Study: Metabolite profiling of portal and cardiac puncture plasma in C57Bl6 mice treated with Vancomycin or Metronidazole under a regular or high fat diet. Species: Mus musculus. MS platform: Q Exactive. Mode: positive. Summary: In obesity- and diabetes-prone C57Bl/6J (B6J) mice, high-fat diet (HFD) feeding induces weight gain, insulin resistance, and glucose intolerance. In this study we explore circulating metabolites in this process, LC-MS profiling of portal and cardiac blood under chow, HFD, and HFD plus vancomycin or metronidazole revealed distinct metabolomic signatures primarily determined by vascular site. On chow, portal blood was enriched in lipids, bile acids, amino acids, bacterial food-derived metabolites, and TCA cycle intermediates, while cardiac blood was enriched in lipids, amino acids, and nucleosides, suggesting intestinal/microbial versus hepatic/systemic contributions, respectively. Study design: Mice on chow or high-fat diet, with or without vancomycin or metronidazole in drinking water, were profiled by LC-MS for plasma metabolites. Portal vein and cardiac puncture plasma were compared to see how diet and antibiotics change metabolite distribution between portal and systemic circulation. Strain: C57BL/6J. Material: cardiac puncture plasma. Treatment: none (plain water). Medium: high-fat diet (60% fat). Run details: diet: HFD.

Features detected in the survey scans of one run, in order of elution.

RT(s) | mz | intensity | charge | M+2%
519 | 245.159 | 2.8e5 | 1 | -
519 | 112.006 | 6.9e5 | - | -
520 | 584.352 | 1.4e6 | 2 | -
520 | 129.019 | 7.4e5 | - | -
520 | 82.537 | 4.1e5 | - | -
520 | 256.211 | 6.2e5 | 1 | -
520 | 253.182 | 2.7e5 | - | -
521 | 261.143 | 3.3e5 | 1 | -
521 | 284.206 | 3.1e5 | - | -
521 | 223.987 | 7.5e5 | 1 | -
521 | 94.045 | 2.2e6 | - | -
521 | 82.537 | 6.4e5 | - | -
521 | 170.045 | 5.1e5 | - | -
521 | 123.040 | 4.6e5 | - | -
521 | 291.974 | 4.3e5 | 1 | 27
521 | 193.062 | 3.0e5 | - | -
521 | 268.958 | 2.9e5 | - | -
521 | 155.029 | 1.8e5 | - | -
521 | 355.977 | 1.7e5 | - | -
522 | 129.019 | 1.1e6 | - | -
522 | 114.558 | 5.1e5 | - | -
522 | 82.013 | 4.2e5 | - | -
522 | 94.546 | 1.7e5 | - | -
522 | 241.998 | 1.9e6 | 1 | 26
522 | 94.545 | 2.7e5 | - | -
522 | 244.211 | 1.5e6 | 1 | -
522 | 146.029 | 5.2e5 | - | -
522 | 154.035 | 3.7e5 | - | -
522 | 95.043 | 3.3e5 | - | -
522 | 94.045 | 2.2e6 | - | -
522 | 276.117 | 7.9e5 | 1 | -
522 | 177.995 | 2.3e5 | - | -
523 | 85.028 | 5.0e5 | - | -
523 | 111.011 | 2.8e5 | - | -
523 | 205.117 | 2.1e5 | - | -
523 | 103.050 | 1.9e5 | - | -
524 | 205.120 | 1.0e6 | - | -
524 | 226.103 | 8.0e5 | - | -
524 | 90.054 | 3.0e5 | - | -
524 | 130.086 | 1.9e5 | - | -
524 | 239.147 | 2.3e5 | - | -
524 | 196.153 | 2.0e5 | - | -
524 | 145.049 | 5.2e5 | - | -
524 | 562.841 | 2.2e5 | - | -
524 | 207.129 | 3.2e5 | - | -
525 | 330.146 | 2.2e5 | - | -
525 | 102.127 | 2.6e6 | - | -
525 | 129.065 | 4.9e5 | - | -
525 | 182.984 | 1.8e5 | - | -
525 | 272.206 | 2.9e5 | - | -
526 | 90.054 | 2.8e5 | - | -
526 | 229.047 | 1.7e5 | - | -
526 | 167.012 | 1.4e6 | - | -
526 | 248.147 | 9.0e5 | 1 | -
526 | 148.132 | 1.8e5 | - | -
527 | 606.365 | 1.4e6 | 2 | -
527 | 262.163 | 1.2e6 | 1 | -
527 | 84.959 | 2.4e5 | - | -
527 | 188.034 | 2.3e5 | - | -
528 | 102.127 | 2.6e6 | - | -
528 | 84.959 | 4.6e5 | - | -
528 | 607.368 | 3.9e5 | - | -
529 | 147.120 | 2.0e6 | 1 | -
529 | 132.138 | 3.7e5 | 1 | -
530 | 84.959 | 1.2e6 | - | -
530 | 280.991 | 1.7e5 | - | -
531 | 221.168 | 3.2e5 | 2 | -
531 | 143.996 | 2.4e6 | - | -
531 | 102.033 | 4.4e5 | - | -
531 | 84.959 | 2.0e6 | - | -
532 | 257.975 | 1.9e5 | - | -
533 | 84.959 | 2.4e6 | - | -
533 | 102.033 | 7.9e5 | - | -
533 | 122.546 | 6.2e5 | - | -
533 | 282.903 | 1.7e5 | - | -
533 | 171.185 | 5.5e5 | - | -
533 | 629.380 | 3.7e5 | - | -
533 | 187.125 | 2.0e5 | - | -
533 | 152.946 | 7.7e5 | - | -
533 | 200.067 | 6.3e5 | - | -
533 | 185.097 | 2.4e5 | - | -
533 | 125.020 | 1.8e5 | - | -
533 | 279.157 | 1.7e5 | - | -
534 | 214.916 | 4.1e5 | - | -
534 | 296.968 | 3.0e5 | - | -
534 | 585.355 | 1.7e5 | - | -
534 | 163.109 | 2.6e6 | - | -
534 | 232.926 | 2.8e5 | - | -
534 | 184.093 | 2.7e6 | - | -
534 | 255.942 | 5.3e5 | - | -
534 | 273.953 | 4.7e5 | - | -
534 | 345.197 | 4.6e5 | - | -
534 | 99.531 | 4.2e5 | - | -
534 | 129.978 | 3.8e5 | - | -
534 | 165.119 | 3.2e5 | - | -
534 | 240.179 | 2.4e5 | - | -
534 | 160.112 | 2.0e5 | - | -
535 | 185.022 | 1.4e6 | - | -
535 | 323.215 | 9.3e5 | 1 | -
535 | 248.147 | 8.4e5 | - | -
535 | 300.199 | 2.0e5 | - | -
535 | 170.957 | 2.5e5 | - | -
535 | 628.879 | 9.9e5 | - | -
535 | 126.989 | 4.9e5 | - | -
535 | 123.048 | 2.2e5 | - | -
535 | 640.465 | 1.9e5 | - | -
536 | 144.999 | 1.7e5 | - | -
536 | 628.377 | 1.5e6 | - | -
536 | 111.038 | 8.5e5 | - | -
536 | 193.973 | 5.9e5 | - | -
536 | 90.525 | 3.4e5 | - | -
536 | 168.015 | 7.4e5 | - | -
536 | 100.111 | 2.1e5 | - | -
536 | 217.103 | 1.8e5 | - | -
537 | 163.132 | 7.2e5 | - | -
537 | 220.933 | 1.9e5 | - | -
537 | 141.065 | 1.1e6 | - | -
537 | 171.004 | 2.9e5 | - | -
537 | 103.130 | 2.3e5 | - | -
538 | 208.038 | 1.0e6 | 1 | -
538 | 243.181 | 8.1e5 | 2 | -
538 | 606.365 | 4.0e5 | 2 | -
538 | 176.163 | 1.4e6 | 1 | -
538 | 81.017 | 2.4e5 | - | -
538 | 309.135 | 1.9e5 | 1 | -
538 | 142.026 | 1.8e5 | - | -
539 | 138.054 | 2.0e5 | - | -
539 | 102.127 | 2.6e6 | - | -
539 | 341.288 | 5.9e5 | 1 | -
539 | 102.033 | 4.4e5 | - | -
539 | 90.525 | 1.7e5 | - | -
540 | 173.077 | 4.0e5 | - | -
540 | 139.097 | 2.1e5 | - | -
541 | 650.390 | 1.3e6 | - | -
542 | 650.892 | 7.9e5 | 2 | -
544 | 118.081 | 2.3e6 | - | -
544 | 330.146 | 2.1e5 | - | -
545 | 273.119 | 5.6e5 | - | -
545 | 156.041 | 1.7e6 | - | -
545 | 258.142 | 1.9e5 | - | -
545 | 294.211 | 5.0e5 | - | -
546 | 259.150 | 2.4e5 | - | -
547 | 276.201 | 1.7e6 | 1 | -
547 | 126.054 | 2.2e5 | - | -
547 | 628.879 | 3.5e5 | - | -
549 | 141.113 | 2.9e5 | - | -
549 | 159.123 | 1.4e6 | - | -
549 | 672.404 | 9.7e5 | 1 | -
550 | 278.217 | 2.6e5 | - | -
550 | 161.139 | 2.1e6 | - | -
550 | 143.996 | 1.2e6 | - | -
550 | 100.075 | 2.1e5 | - | -
551 | 245.074 | 3.2e5 | - | -
551 | 102.127 | 2.6e6 | - | -
551 | 157.169 | 2.5e6 | 1 | -
551 | 672.905 | 6.6e5 | - | -
552 | 243.181 | 3.7e5 | - | -
552 | 173.077 | 3.6e5 | - | -
552 | 162.142 | 2.2e5 | - | -
553 | 229.117 | 2.7e5 | 1 | -
553 | 112.086 | 6.9e5 | - | -
555 | 174.134 | 5.1e5 | 1 | -
555 | 241.029 | 6.1e5 | 1 | 12
556 | 110.581 | 1.9e5 | - | -
556 | 162.111 | 2.4e6 | - | -
556 | 140.606 | 8.0e5 | - | -
556 | 95.060 | 2.9e5 | - | -
556 | 140.603 | 1.7e5 | - | -
556 | 279.202 | 6.5e5 | 1 | -
557 | 259.069 | 2.0e5 | - | -
557 | 694.415 | 7.3e5 | 2 | -
557 | 130.097 | 5.4e5 | - | -
558 | 197.100 | 1.5e6 | 1 | -
558 | 176.115 | 1.4e6 | 1 | -
558 | 158.091 | 2.8e5 | - | -
558 | 371.210 | 4.7e5 | - | -
558 | 287.140 | 4.5e5 | 1 | -
559 | 132.101 | 5.1e5 | - | -
559 | 144.101 | 2.3e5 | - | -
560 | 189.133 | 6.1e5 | 1 | -
560 | 468.956 | 2.7e5 | - | -
561 | 672.905 | 2.6e5 | - | -
561 | 110.071 | 8.8e5 | - | -
561 | 322.152 | 4.5e5 | 1 | -
561 | 84.959 | 4.4e5 | - | -
561 | 240.027 | 2.3e5 | - | -
562 | 157.079 | 1.6e6 | 1 | -
562 | 133.096 | 4.8e5 | - | -
563 | 102.127 | 2.5e6 | - | -
563 | 116.070 | 9.2e5 | - | -
563 | 157.073 | 2.4e5 | - | -
563 | 111.055 | 2.1e5 | - | -
563 | 115.086 | 3.3e5 | - | -
563 | 196.153 | 1.9e5 | 1 | -
564 | 118.085 | 1.9e6 | - | -
564 | 178.058 | 1.7e6 | 1 | -
564 | 170.024 | 1.7e5 | - | -
564 | 117.073 | 1.8e5 | 1 | -
565 | 716.429 | 4.7e5 | 2 | -
566 | 162.111 | 1.6e6 | - | -
